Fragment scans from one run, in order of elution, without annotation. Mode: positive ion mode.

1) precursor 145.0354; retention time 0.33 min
{"peaks": [[60.987, 300], [78.997, 673], [80.993, 257], [97.008, 1488], [99.004, 603], [100.112, 1465], [104.009, 412], [122.019, 10000]]}

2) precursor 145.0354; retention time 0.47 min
{"peaks": [[60.987, 308], [78.997, 634], [80.993, 261], [97.008, 1553], [99.004, 540], [100.112, 1506], [104.009, 386], [122.020, 10000]]}

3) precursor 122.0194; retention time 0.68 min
{"peaks": [[60.987, 912], [62.983, 88], [78.997, 1259], [79.018, 90], [80.993, 437], [97.008, 1914], [99.003, 801], [104.009, 430], [122.020, 10000]]}

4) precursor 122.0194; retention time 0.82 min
{"peaks": [[60.987, 380], [78.997, 910], [80.993, 347], [97.008, 2932], [99.004, 1322], [104.009, 446], [122.019, 10000]]}

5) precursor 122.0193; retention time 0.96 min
{"peaks": [[60.987, 389], [78.997, 925], [80.993, 284], [97.008, 2673], [99.003, 1334], [104.008, 445], [122.019, 10000]]}

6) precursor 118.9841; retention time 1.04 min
{"peaks": [[68.952, 10000], [101.026, 300]]}

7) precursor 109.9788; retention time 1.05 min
{"peaks": [[68.952, 9033], [68.982, 1020], [77.958, 211], [77.999, 2019], [82.014, 609], [86.993, 2703], [87.004, 10000], [90.948, 244], [96.010, 534], [100.025, 4553], [105.004, 9595]]}

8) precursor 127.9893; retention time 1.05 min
{"peaks": [[68.952, 10000], [68.982, 5107], [82.014, 3276], [86.956, 300], [86.993, 7246], [100.025, 7983], [105.004, 7417], [110.009, 1019], [118.035, 1997], [123.014, 1139]]}

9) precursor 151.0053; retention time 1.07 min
{"peaks": [[68.952, 787], [68.982, 1675], [82.014, 2192], [86.993, 4187], [100.025, 7144], [105.003, 4619], [110.009, 1235], [118.035, 2261], [123.014, 870], [128.019, 10000], [146.030, 2703]]}

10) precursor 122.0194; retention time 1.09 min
{"peaks": [[60.987, 334], [78.997, 844], [80.993, 312], [97.008, 2886], [99.003, 1371], [104.009, 468], [122.019, 10000]]}

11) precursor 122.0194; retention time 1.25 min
{"peaks": [[60.987, 343], [78.997, 837], [80.993, 334], [97.008, 2878], [99.003, 1277], [104.009, 368], [120.024, 102], [122.019, 10000]]}

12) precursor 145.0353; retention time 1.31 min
{"peaks": [[78.997, 677], [80.993, 244], [81.034, 1014], [97.008, 1908], [99.003, 706], [104.009, 428], [109.029, 424], [122.019, 10000]]}

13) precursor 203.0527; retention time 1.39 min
{"peaks": [[54.934, 98], [70.065, 206], [88.031, 145], [98.984, 158], [116.135, 131], [143.045, 465], [156.975, 1179], [174.986, 804], [176.205, 112], [178.970, 239], [179.991, 1354], [184.970, 178], [198.001, 676], [203.053, 10000]]}

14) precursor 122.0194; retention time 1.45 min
{"peaks": [[56.965, 128], [60.987, 1121], [78.997, 1915], [80.993, 424], [90.015, 115], [97.008, 1749], [99.003, 1005], [104.009, 641], [122.019, 10000]]}

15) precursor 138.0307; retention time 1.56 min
{"peaks": [[60.987, 406], [97.008, 305], [113.019, 309], [115.015, 4199], [122.019, 1092], [124.015, 10000], [133.025, 348], [136.035, 602]]}

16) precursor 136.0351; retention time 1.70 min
{"peaks": [[60.987, 252], [78.997, 674], [80.993, 468], [97.008, 1654], [99.003, 2323], [104.009, 563], [111.023, 470], [113.019, 3936], [122.019, 10000], [136.035, 2893]]}

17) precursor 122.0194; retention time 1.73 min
{"peaks": [[60.987, 312], [78.997, 820], [80.993, 281], [97.008, 2903], [99.004, 1257], [104.009, 393], [122.019, 10000]]}

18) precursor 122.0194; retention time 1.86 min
{"peaks": [[60.987, 432], [78.997, 966], [80.993, 285], [97.008, 2771], [99.003, 1254], [104.009, 435], [122.019, 10000]]}

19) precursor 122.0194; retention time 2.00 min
{"peaks": [[60.987, 422], [78.997, 895], [80.993, 362], [97.008, 3052], [99.003, 1348], [104.009, 434], [122.019, 10000]]}

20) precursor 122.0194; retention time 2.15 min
{"peaks": [[60.987, 365], [78.997, 959], [80.993, 372], [97.008, 2510], [99.003, 1223], [104.009, 376], [122.019, 10000]]}

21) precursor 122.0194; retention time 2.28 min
{"peaks": [[60.987, 406], [78.997, 930], [80.993, 337], [97.008, 2957], [99.004, 1182], [104.009, 352], [122.019, 10000]]}

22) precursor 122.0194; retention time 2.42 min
{"peaks": [[60.987, 355], [78.997, 833], [80.993, 378], [97.008, 2878], [99.003, 1233], [104.009, 388], [122.019, 10000]]}

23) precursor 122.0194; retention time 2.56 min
{"peaks": [[60.987, 368], [78.997, 891], [80.993, 317], [97.008, 2988], [99.003, 1220], [104.009, 406], [112.039, 120], [122.019, 10000]]}

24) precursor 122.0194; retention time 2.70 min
{"peaks": [[60.987, 362], [78.997, 876], [80.993, 397], [97.008, 2952], [99.003, 1248], [104.009, 421], [120.024, 98], [122.019, 10000]]}

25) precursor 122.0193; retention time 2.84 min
{"peaks": [[60.987, 402], [78.997, 904], [80.993, 310], [97.008, 2854], [99.003, 1125], [104.008, 431], [122.019, 10000]]}

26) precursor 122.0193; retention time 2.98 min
{"peaks": [[60.987, 397], [78.997, 876], [80.993, 338], [97.008, 2742], [99.003, 1193], [104.009, 430], [120.023, 91], [122.019, 10000]]}

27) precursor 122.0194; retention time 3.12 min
{"peaks": [[60.987, 333], [78.997, 822], [80.993, 278], [97.008, 2666], [99.003, 1274], [104.009, 370], [122.019, 10000]]}

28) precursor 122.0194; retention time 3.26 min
{"peaks": [[60.987, 828], [61.909, 51], [78.997, 1218], [80.993, 375], [88.035, 52], [97.008, 2056], [99.003, 953], [104.009, 452], [104.058, 58], [108.883, 64], [122.019, 10000]]}

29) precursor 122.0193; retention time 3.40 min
{"peaks": [[60.987, 434], [78.997, 1070], [80.993, 298], [97.008, 2925], [99.003, 1340], [104.009, 424], [122.019, 10000]]}

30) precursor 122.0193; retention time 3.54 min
{"peaks": [[60.987, 405], [78.997, 927], [79.018, 56], [80.993, 306], [97.008, 2771], [99.003, 1295], [104.009, 383], [120.024, 111], [122.019, 10000]]}

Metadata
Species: Camellia sinensis
Instrument: Thermo Q-Exactive Focus
Time: 6 years storage
Material: dark tea leaves
Factory: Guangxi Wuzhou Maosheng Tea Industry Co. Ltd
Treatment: Liubao tea
Study: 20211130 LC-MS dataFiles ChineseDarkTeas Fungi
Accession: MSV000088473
